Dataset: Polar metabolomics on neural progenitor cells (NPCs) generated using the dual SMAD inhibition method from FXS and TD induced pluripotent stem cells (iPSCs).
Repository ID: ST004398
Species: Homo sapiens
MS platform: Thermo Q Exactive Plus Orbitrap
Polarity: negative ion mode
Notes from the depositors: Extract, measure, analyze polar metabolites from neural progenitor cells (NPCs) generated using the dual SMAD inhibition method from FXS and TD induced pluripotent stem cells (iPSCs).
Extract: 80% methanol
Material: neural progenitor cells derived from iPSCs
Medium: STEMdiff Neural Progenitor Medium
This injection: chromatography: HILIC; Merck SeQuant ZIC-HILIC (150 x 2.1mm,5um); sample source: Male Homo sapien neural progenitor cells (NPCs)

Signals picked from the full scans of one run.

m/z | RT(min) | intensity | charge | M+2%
192.041 | 12.70 | 1.3e5 | - | -
109.003 | 12.73 | 2.6e5 | - | -
103.039 | 12.73 | 1.6e5 | - | -
186.067 | 12.73 | 1.4e5 | - | -
203.088 | 12.73 | 1.3e5 | - | -
265.057 | 12.75 | 1.4e5 | - | -
272.884 | 12.77 | 2.1e5 | - | -
158.943 | 12.80 | 2.4e5 | - | -
319.064 | 12.80 | 1.7e5 | - | -
122.032 | 12.80 | 1.4e5 | - | -
78.958 | 12.82 | 1.1e6 | - | -
136.948 | 12.82 | 2.2e5 | - | -
216.928 | 12.89 | 2.5e5 | - | -
195.905 | 12.89 | 1.6e5 | - | -
164.071 | 12.89 | 1.4e5 | - | -
185.111 | 12.92 | 1.4e5 | - | -
224.916 | 12.92 | 1.3e5 | - | -
96.019 | 12.92 | 1.3e5 | - | -
180.957 | 12.94 | 1.8e5 | - | -
87.019 | 12.94 | 1.4e5 | - | -
136.961 | 12.94 | 1.4e5 | - | -
188.082 | 12.96 | 1.4e5 | - | -
163.069 | 12.96 | 1.4e5 | - | -
174.030 | 12.96 | 1.4e5 | - | -
117.020 | 12.99 | 4.9e5 | - | -
195.052 | 12.99 | 1.6e5 | - | -
102.018 | 13.01 | 2.0e5 | - | -
90.026 | 13.01 | 1.6e5 | - | -
121.059 | 13.01 | 1.6e5 | - | -
182.963 | 13.01 | 1.4e5 | - | -
207.052 | 13.06 | 2.4e5 | - | -
152.082 | 13.06 | 1.9e5 | - | -
315.046 | 13.06 | 1.7e5 | - | -
113.023 | 13.08 | 1.5e5 | - | -
174.107 | 13.11 | 7.7e5 | - | -
347.216 | 13.11 | 1.7e5 | 1 | -
235.079 | 13.13 | 4.6e5 | - | -
178.059 | 13.13 | 3.3e5 | - | -
253.077 | 13.13 | 1.8e5 | - | -
391.180 | 13.13 | 1.7e5 | - | -
369.198 | 13.15 | 7.3e5 | - | -
154.061 | 13.15 | 6.5e5 | - | -
117.020 | 13.15 | 5.9e5 | - | -
156.077 | 13.15 | 2.7e5 | - | -
271.095 | 13.15 | 2.5e5 | - | -
188.082 | 13.15 | 1.7e5 | - | -
92.013 | 13.15 | 1.7e5 | - | -
119.043 | 13.15 | 1.6e5 | - | -
186.041 | 13.15 | 1.5e5 | - | -
187.081 | 13.15 | 1.5e5 | - | -
181.051 | 13.15 | 1.5e5 | - | -
170.072 | 13.15 | 1.4e5 | - | -
71.012 | 13.15 | 1.3e5 | - | -
301.051 | 13.15 | 1.3e5 | - | -
293.064 | 13.18 | 4.5e5 | - | -
213.084 | 13.18 | 2.6e5 | - | -
271.082 | 13.18 | 2.6e5 | - | -
216.052 | 13.18 | 1.9e5 | - | -
154.025 | 13.18 | 1.7e5 | - | -
129.018 | 13.18 | 1.4e5 | - | -
174.030 | 13.18 | 1.4e5 | - | -
306.077 | 13.20 | 9.7e5 | - | -
122.032 | 13.20 | 1.4e5 | - | -
154.946 | 13.23 | 9.5e5 | - | -
173.957 | 13.23 | 3.9e5 | - | -
174.954 | 13.23 | 2.4e5 | - | -
174.101 | 13.23 | 1.8e5 | - | -
232.925 | 13.25 | 5.1e5 | - | -
117.020 | 13.32 | 6.4e5 | - | -
76.003 | 13.32 | 5.5e5 | - | -
76.987 | 13.32 | 3.2e5 | - | -
220.084 | 13.32 | 2.9e5 | - | -
132.030 | 13.32 | 2.3e5 | - | -
145.040 | 13.32 | 1.7e5 | - | -
208.072 | 13.32 | 1.3e5 | - | -
140.034 | 13.32 | 1.3e5 | - | -
194.905 | 13.37 | 1.0e6 | - | -
228.089 | 13.39 | 8.9e5 | - | -
78.958 | 13.39 | 8.9e5 | - | -
225.089 | 13.39 | 7.4e5 | - | -
117.020 | 13.39 | 6.0e5 | - | -
199.062 | 13.39 | 6.0e5 | - | -
241.084 | 13.39 | 5.6e5 | - | -
232.084 | 13.39 | 5.4e5 | - | -
217.073 | 13.39 | 5.4e5 | - | -
189.041 | 13.39 | 5.1e5 | - | -
255.100 | 13.39 | 5.1e5 | - | -
237.089 | 13.39 | 4.6e5 | - | -
253.084 | 13.39 | 3.3e5 | - | -
227.068 | 13.39 | 3.2e5 | - | -
136.014 | 13.39 | 3.2e5 | - | -
224.094 | 13.39 | 3.0e5 | - | -
132.039 | 13.39 | 3.0e5 | - | -
108.032 | 13.39 | 2.9e5 | - | -
197.057 | 13.39 | 2.7e5 | - | -
216.052 | 13.39 | 2.6e5 | - | -
252.100 | 13.39 | 2.6e5 | - | -
187.081 | 13.39 | 2.4e5 | - | -
217.084 | 13.39 | 2.3e5 | - | -
229.073 | 13.39 | 2.3e5 | - | -
